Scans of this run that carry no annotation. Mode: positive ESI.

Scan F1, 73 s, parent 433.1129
64.073:9 85.029:8 107.049:100 139.039:13 165.018:34 173.023:11 177.018:37 179.034:6 183.029:14 191.034:9 191.954:8 205.049:8 215.034:10 219.029:38 231.029:28 233.045:7 239.070:12 243.029:6 249.039:12 255.065:8 261.039:13 267.065:14 281.081:28 301.071:11 309.075:41 323.091:6 337.069:7 351.086:6

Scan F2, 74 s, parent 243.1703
67.055:1 84.960:4 85.065:38 86.069:1 96.081:1 113.060:27 113.108:1 114.065:1 114.092:100 115.095:6 131.118:14 180.984:1 197.060:1 208.133:4 243.171:2

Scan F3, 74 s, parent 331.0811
85.029:6 107.049:100 108.053:4 121.029:2 135.044:8 151.039:7 153.018:2 163.039:5 165.018:2 171.029:3 173.023:15 177.018:6 183.081:2 191.034:23 195.029:87 196.032:4 209.044:2 211.075:3 239.070:29 240.073:3 241.049:3 257.081:45 258.084:5 267.065:15 284.069:2 285.076:23 286.077:2 313.071:12

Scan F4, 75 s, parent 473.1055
74.024:8 113.021:38 143.032:96 247.022:10 301.033:30 319.043:19 337.054:51 383.072:15 401.329:10 437.085:16 455.094:100 456.100:18 473.104:89

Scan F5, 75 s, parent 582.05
150.951:28 191.954:13 266.958:52 299.975:14 300.008:30 325.954:38 326.962:100 327.968:13 328.001:8 331.997:22 341.981:20 345.008:11 353.980:13 354.989:12 356.000:20 357.004:25 366.990:19 367.997:11 371.992:13 383.993:31 385.001:64 386.008:18 397.000:15 403.010:12 421.020:13 445.003:12 462.006:12 463.011:13

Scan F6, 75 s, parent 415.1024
85.029:18 97.029:6 107.049:81 121.029:10 139.039:30 163.039:7 165.018:100 179.034:12 183.029:34 189.018:21 191.034:8 195.029:9 205.050:23 215.034:7 219.029:13 231.029:95 232.032:7 233.044:13 243.065:8 249.039:40 255.065:17 261.039:11 271.060:10 281.081:9 283.060:12 301.070:16 309.075:8 323.091:10

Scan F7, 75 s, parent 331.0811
85.029:7 107.049:100 108.053:11 121.028:3 135.044:8 151.039:5 153.018:2 163.039:5 165.018:3 173.023:15 174.026:2 177.018:6 191.034:20 192.037:3 195.029:77 196.032:12 211.075:3 239.070:27 240.073:7 241.050:2 257.081:40 258.084:11 267.065:13 268.069:4 285.075:18 286.079:6 313.070:9 314.074:3

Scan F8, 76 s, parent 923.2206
113.021:2 143.032:17 301.030:2 319.042:5 323.052:6 337.053:13 353.061:10 366.045:1 371.062:2 383.070:14 384.080:1 389.070:6 401.073:2 419.073:2 431.081:5 437.082:12 455.094:64 456.095:8 473.105:100 474.110:17

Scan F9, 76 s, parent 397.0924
81.034:5 85.029:34 107.050:100 109.029:5 123.044:6 135.045:5 165.018:12 173.024:8 177.018:10 189.018:4 209.008:7 215.034:7 217.050:29 231.029:9 239.070:13 241.049:5 242.057:7 243.029:55 255.065:17 257.044:5 261.039:53 277.087:5 283.060:16 305.081:12 323.092:35 333.076:6 351.086:10 379.081:7

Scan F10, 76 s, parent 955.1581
266.959:29 300.008:14 317.011:16 342.989:19 345.006:34 354.989:19 355.999:14 357.006:34 366.990:36 367.995:14 373.001:51 383.993:14 385.001:100 386.005:24 397.001:49 403.011:52 409.001:18 415.011:38 421.023:32 423.017:23 427.012:18 433.021:15 445.024:19 451.012:28 469.022:21 561.012:16 621.045:16 622.056:15

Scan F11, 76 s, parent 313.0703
107.049:23 119.049:3 121.029:5 135.044:12 149.023:2 151.039:5 163.039:9 165.018:3 173.023:68 174.027:5 177.018:68 178.022:3 183.080:7 191.034:31 195.029:33 211.075:9 239.070:100 240.074:10 241.049:4 242.056:3 257.081:55 258.084:4 267.065:25 268.068:3 284.067:4 285.075:11 295.060:7 313.070:34

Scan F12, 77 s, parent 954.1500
266.959:27 283.060:17 300.008:28 345.006:37 354.988:26 355.997:33 357.006:33 366.990:30 373.000:67 383.994:37 385.000:100 386.009:18 397.001:42 403.011:65 409.001:16 415.012:42 421.022:35 423.019:21 427.012:24 445.023:29 451.010:34 469.021:22 505.023:19 533.014:19 561.012:30 621.049:32 622.056:19 639.059:24

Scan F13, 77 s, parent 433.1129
85.029:8 103.039:8 107.049:100 139.039:10 165.018:45 173.023:15 177.018:31 189.018:6 191.034:9 195.029:5 205.050:8 215.034:10 219.029:30 231.029:37 233.045:8 239.070:18 243.029:6 249.040:6 255.065:10 261.039:11 267.065:24 281.081:28 301.070:12 309.075:33 310.078:6 323.091:6 337.070:7 367.081:6

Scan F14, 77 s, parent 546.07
70.066:100 107.049:61 266.958:47 267.966:16 293.946:27 299.055:16 307.962:21 316.002:8 321.075:19 325.988:10 339.085:19 341.981:25 342.988:21 357.005:16 366.990:35 367.998:28 369.002:9 370.984:37 371.990:23 383.994:39 385.000:94 386.008:36 388.994:27 403.010:28 404.014:8 410.007:9 421.021:29 427.011:16

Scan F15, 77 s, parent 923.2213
113.021:4 143.032:17 147.823:4 337.053:20 353.059:14 369.055:6 383.069:17 391.062:6 411.249:4 427.059:5 431.079:4 437.080:8 445.068:5 455.097:60 456.098:22 473.105:100 474.110:27

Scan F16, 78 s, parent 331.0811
85.029:7 107.049:100 108.053:4 121.028:1 123.044:3 125.023:1 135.044:8 151.039:7 153.019:1 163.039:5 165.018:1 171.029:2 173.023:15 177.018:5 191.034:19 195.029:84 196.032:4 209.045:1 211.076:3 239.070:29 241.050:4 257.081:44 258.085:4 267.065:14 285.075:22 286.080:3 295.059:1 313.071:13

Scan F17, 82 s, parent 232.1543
55.055:6 65.897:1 69.070:4 83.050:3 96.081:5 97.065:2 101.060:4 114.092:100 115.076:3 115.095:4 132.102:19 172.952:1 214.144:24 215.147:4

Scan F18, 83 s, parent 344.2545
55.055:1 69.070:1 79.022:1 89.060:8 96.081:7 114.092:100 115.095:4 131.118:19 132.102:1 133.086:4 195.149:1 214.144:4 226.192:1 227.175:34 227.198:1 228.159:13 228.179:2 244.201:12 326.244:14 327.226:11

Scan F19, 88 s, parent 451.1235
84.024:7 107.049:100 165.018:34 177.018:25 183.028:6 195.028:43 198.870:7 219.029:13 231.029:25 238.955:6 239.072:8 243.066:6 249.040:9 257.079:13 261.040:8 267.065:16 281.032:6 281.080:12 285.075:34 294.871:7 301.069:15 309.074:12

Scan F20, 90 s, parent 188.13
55.935:2 65.894:1 65.897:2 79.022:5 81.070:1 83.086:3 88.022:11 105.935:1 114.092:100 115.095:3 119.086:3 132.102:1 133.101:1 137.011:4 144.947:11 146.060:2 146.997:1 164.985:1 165.006:7

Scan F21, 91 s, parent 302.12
55.935:2 61.011:9 62.019:90 63.022:2 65.894:3 65.897:5 71.930:9 72.938:2 85.029:5 89.940:4 90.948:4 97.029:3 114.092:100 115.095:67 131.118:4 133.948:5 134.920:9 150.951:8 161.943:14 162.879:2 179.954:3 182.081:14 223.944:21 228.179:11 245.206:3

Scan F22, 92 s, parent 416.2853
52.866:4 65.575:16 74.221:3 86.628:4 89.060:100 90.064:3 133.086:28 152.707:3 174.230:4 188.286:4 236.635:4 292.620:4

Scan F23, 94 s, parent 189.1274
65.896:2 69.034:5 79.022:8 81.070:2 93.070:2 95.086:2 105.070:9 117.070:2 119.086:17 130.078:2 131.085:5 133.065:1 133.101:6 143.085:5 144.947:16 145.101:24 146.106:2 147.081:9 147.117:28 156.093:36 157.097:2 159.117:16 161.096:2 161.132:4 171.117:82 172.120:8 174.104:7 189.127:100

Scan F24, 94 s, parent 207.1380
67.055:3 81.070:10 85.029:100 86.032:3 93.070:4 95.086:7 105.070:9 107.086:7 109.065:4 109.101:23 119.086:10 121.101:13 123.081:6 123.117:83 124.120:6 125.060:11 131.086:4 145.101:5 147.080:7 147.117:14 149.096:26 151.076:7 161.133:5 165.127:5 174.985:5 184.969:23 189.127:13 207.138:34

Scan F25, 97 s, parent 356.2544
69.070:2 85.065:10 96.081:6 112.076:2 113.060:9 113.107:3 114.092:100 115.076:1 115.095:3 131.118:12 166.123:1 190.123:5 207.150:2 208.133:20 209.137:2 209.166:1 225.160:1 226.191:2 227.175:14 228.160:2 244.202:5 338.244:2

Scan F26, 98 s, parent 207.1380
67.055:14 69.034:5 81.070:4 85.065:12 93.070:8 95.086:100 96.089:6 105.070:10 107.086:17 109.065:4 109.101:4 119.086:26 121.101:15 123.081:83 123.117:8 124.084:5 133.101:6 137.096:6 147.080:6 147.117:14 149.096:32 161.132:25 163.112:4 165.127:11 174.104:4 184.969:6 189.127:19 207.138:24

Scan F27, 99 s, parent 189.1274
67.055:2 69.034:7 69.070:2 81.070:2 83.050:2 91.055:2 93.070:2 105.070:10 107.086:3 119.086:24 131.086:7 133.065:4 133.101:11 135.080:3 143.086:3 144.948:3 145.101:7 147.080:17 147.117:22 156.093:12 159.117:5 160.088:4 161.096:7 161.133:23 171.117:30 172.120:2 174.104:22 189.127:100

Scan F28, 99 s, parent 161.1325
55.055:7 69.070:3 91.055:1 105.070:14 107.086:1 119.086:100 120.089:6 121.101:5 133.101:22 134.105:1 146.109:1 159.117:1 161.132:43

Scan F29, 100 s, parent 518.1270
65.894:1 123.081:2 147.117:2 149.096:6 150.951:7 161.961:4 178.946:7 185.962:6 189.127:6 191.954:100 192.960:8 196.956:2 204.962:13 205.969:5 209.964:16 215.972:6 217.969:6 220.956:2 234.972:2 262.065:7 263.036:13 279.067:2 280.075:2 281.046:9 293.985:5 314.080:7 320.071:9 333.078:2

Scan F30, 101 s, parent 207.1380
67.055:14 69.034:6 81.070:5 83.050:5 85.065:11 93.070:8 95.086:100 96.090:5 105.070:10 107.086:22 109.065:7 119.086:30 121.101:19 123.081:94 123.117:12 124.084:5 133.101:12 135.080:6 137.096:8 147.080:8 147.117:21 149.096:35 161.132:27 163.112:7 165.127:12 184.969:23 189.127:29 207.138:37

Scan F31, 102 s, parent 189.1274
57.034:2 61.011:2 69.034:6 79.022:9 81.071:2 91.055:3 93.070:2 95.086:3 105.070:12 107.086:2 119.086:25 131.086:10 133.065:2 133.101:13 143.085:6 144.947:17 145.101:16 147.080:14 147.117:26 156.093:25 159.080:2 159.117:12 161.096:6 161.132:13 171.117:60 172.120:3 174.104:9 189.127:100

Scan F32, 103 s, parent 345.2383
55.055:3 64.047:12 69.070:4 96.081:6 101.060:1 113.107:1 114.092:100 115.076:2 115.095:5 132.102:18 195.150:1 214.144:4 227.175:10 228.159:60 229.162:4 245.186:14 327.228:22 328.231:3

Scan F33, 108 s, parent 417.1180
85.029:3 103.039:2 147.044:15 153.018:2 165.018:32 177.018:13 183.029:10 189.018:3 191.034:19 195.029:4 215.034:3 217.013:3 219.029:100 220.032:7 231.029:38 232.032:3 233.044:5 243.029:13 249.039:9 261.039:30 262.042:3 279.049:4 285.075:22 286.079:3 297.076:23 298.079:3 339.086:12 351.086:8

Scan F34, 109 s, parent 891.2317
64.056:14 113.021:4 143.032:14 307.058:6 319.042:1 337.064:8 355.065:2 367.078:19 368.078:1 373.076:5 385.077:2 391.721:1 397.081:1 398.085:1 399.946:1 403.084:2 415.089:2 421.088:12 439.100:57 440.102:8 457.111:100 458.114:15 483.094:2 593.125:1 848.367:1

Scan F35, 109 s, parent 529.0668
70.066:7 147.044:6 267.967:3 289.953:3 293.946:100 294.949:6 303.965:3 307.961:69 308.964:8 319.961:6 340.003:3 353.981:3 354.988:11 357.005:10 367.999:17 369.005:15 371.992:9 372.998:8 386.006:17 387.016:19 398.010:5 399.015:6 399.987:13 405.025:7 411.017:10 412.026:11 422.008:3 428.018:6

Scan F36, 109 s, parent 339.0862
95.049:1 109.029:4 123.044:2 147.044:13 151.039:1 163.039:3 177.018:5 191.034:46 192.037:3 195.029:4 209.045:2 219.029:100 220.032:7 237.039:3 297.076:1 339.086:2

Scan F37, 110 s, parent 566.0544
147.044:7 150.951:7 191.954:16 204.961:7 265.951:6 267.966:7 277.951:16 307.961:100 325.954:92 326.958:6 337.987:7 340.003:21 354.991:18 355.997:19 357.005:29 367.998:56 369.005:53 374.008:39 386.009:57 387.016:53 398.009:70 399.016:28 399.987:26 405.027:14 411.016:17 412.024:19 446.012:44 447.018:36

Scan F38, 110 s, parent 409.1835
63.967:29 63.971:13 79.022:3 114.092:10 115.094:2 122.887:2 149.924:2 248.892:3 369.005:5 409.183:100

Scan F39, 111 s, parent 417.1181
85.029:4 103.039:2 147.044:14 153.018:2 165.018:31 177.018:12 183.029:9 189.019:3 191.034:22 195.028:4 205.049:2 215.034:3 217.013:3 219.029:100 220.032:7 231.029:37 232.032:3 233.044:4 243.029:13 249.039:10 261.039:32 262.043:3 279.049:6 285.075:24 297.076:21 298.078:2 339.086:12 351.086:8

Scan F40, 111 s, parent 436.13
85.029:5 147.044:10 149.024:5 165.018:29 166.022:5 177.018:7 183.029:12 191.034:11 195.029:100 196.032:19 219.029:48 220.032:12 231.029:42 232.032:8 233.043:5 243.028:8 249.040:10 250.042:2 261.039:23 262.042:7 273.076:4 279.050:4 285.075:18 286.078:9 297.076:10 298.079:7 339.086:6 351.086:7

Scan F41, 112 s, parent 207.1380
81.070:7 83.050:10 85.065:4 95.086:13 105.070:13 107.086:14 109.065:6 119.086:12 121.101:11 123.081:70 123.117:10 124.084:5 133.065:7 133.101:5 145.101:6 147.080:5 147.117:15 149.096:26 151.075:40 161.096:5 161.132:22 165.127:17 171.117:14 174.104:5 184.969:14 189.127:100 190.131:9 207.138:96

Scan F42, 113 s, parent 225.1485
83.050:9 93.070:7 95.086:20 97.065:6 105.070:11 107.086:17 109.065:6 119.086:14 121.101:13 123.081:64 123.117:8 133.065:9 133.101:7 137.012:17 145.101:10 146.996:7 147.117:17 149.096:71 151.075:32 161.133:29 165.007:55 165.128:15 166.008:8 171.116:15 183.017:7 189.127:100 190.131:12 207.138:47

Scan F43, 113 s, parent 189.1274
69.070:4 79.022:5 81.070:6 93.070:3 105.070:19 107.086:2 109.065:3 119.049:6 119.086:29 129.070:3 131.086:5 133.065:8 133.101:11 135.081:4 143.086:9 144.947:10 145.101:7 147.081:17 147.117:14 156.093:16 159.117:4 160.089:3 161.096:12 161.133:37 171.117:32 172.120:3 174.104:20 189.127:100

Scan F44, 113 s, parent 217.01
61.011:11 79.022:3 114.092:16 115.095:15 139.000:6 157.011:100 158.014:1 174.985:3 199.004:2

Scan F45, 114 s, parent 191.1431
69.034:8 69.071:12 81.070:16 83.050:11 93.070:17 95.086:24 97.065:11 105.070:16 107.049:9 107.086:52 109.065:12 119.086:11 121.065:36 121.101:44 123.081:15 131.086:28 133.101:28 135.080:23 135.117:9 145.101:12 147.117:21 149.096:21 149.132:19 150.951:8 163.112:8 163.148:18 173.132:54 191.143:100

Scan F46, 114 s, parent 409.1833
63.092:1 79.022:2 85.867:1 150.976:1 190.070:1 203.053:2 253.110:1 257.072:1 275.068:1 339.136:2 409.183:100

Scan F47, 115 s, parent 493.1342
65.882:13 85.029:12 101.898:5 103.039:25 107.049:100 151.039:8 165.018:8 177.018:13 191.034:12 195.029:65 213.911:7 215.033:7 217.049:7 219.029:13 239.070:15 241.050:14 243.029:35 257.081:12 261.040:38 267.065:30 281.081:10 285.076:59 309.075:9 313.070:14 323.092:9 347.917:6 351.084:12 431.179:7

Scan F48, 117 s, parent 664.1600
185.043:2 203.052:8 256.924:1 259.078:7 338.040:17 339.043:6 347.095:100 348.097:18 349.098:2 377.043:1 383.402:1 401.046:5 427.059:2 633.424:1 664.154:5

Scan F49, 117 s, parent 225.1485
62.019:7 83.050:9 85.065:7 93.070:8 95.086:14 105.070:12 107.086:17 109.065:6 119.086:9 121.101:10 123.081:61 123.117:9 133.065:8 137.012:19 145.101:8 146.996:10 147.117:14 149.096:68 151.075:36 161.132:25 165.007:61 165.127:15 166.008:10 171.117:14 179.143:6 189.127:100 190.131:10 207.138:41

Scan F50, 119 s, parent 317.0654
65.891:1 65.895:1 65.898:1 73.029:1 125.883:1 133.954:1 153.018:3 199.133:1 201.842:1 223.141:1 229.050:1 240.962:1 257.044:1 261.075:1 274.047:4 285.039:8 302.042:25 303.044:3 317.065:100

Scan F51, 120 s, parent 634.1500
73.029:2 155.031:2 173.042:2 185.042:5 229.068:9 230.071:2 317.084:100 318.088:22 319.089:2 338.039:20 339.045:10 340.048:2 377.045:2 401.043:2 501.103:2 634.145:10

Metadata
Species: Euphorbiaceae
MS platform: Q-Exactive Plus
Preparation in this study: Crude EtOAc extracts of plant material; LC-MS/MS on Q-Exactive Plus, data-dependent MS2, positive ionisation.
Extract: ethyl acetate
Material: plant crude extract
Method: Q-Exactive Plus, ddMS2, positive mode
Setting: New Caledonia
Project: New Caledonian Euphorbiaceae part2
MassIVE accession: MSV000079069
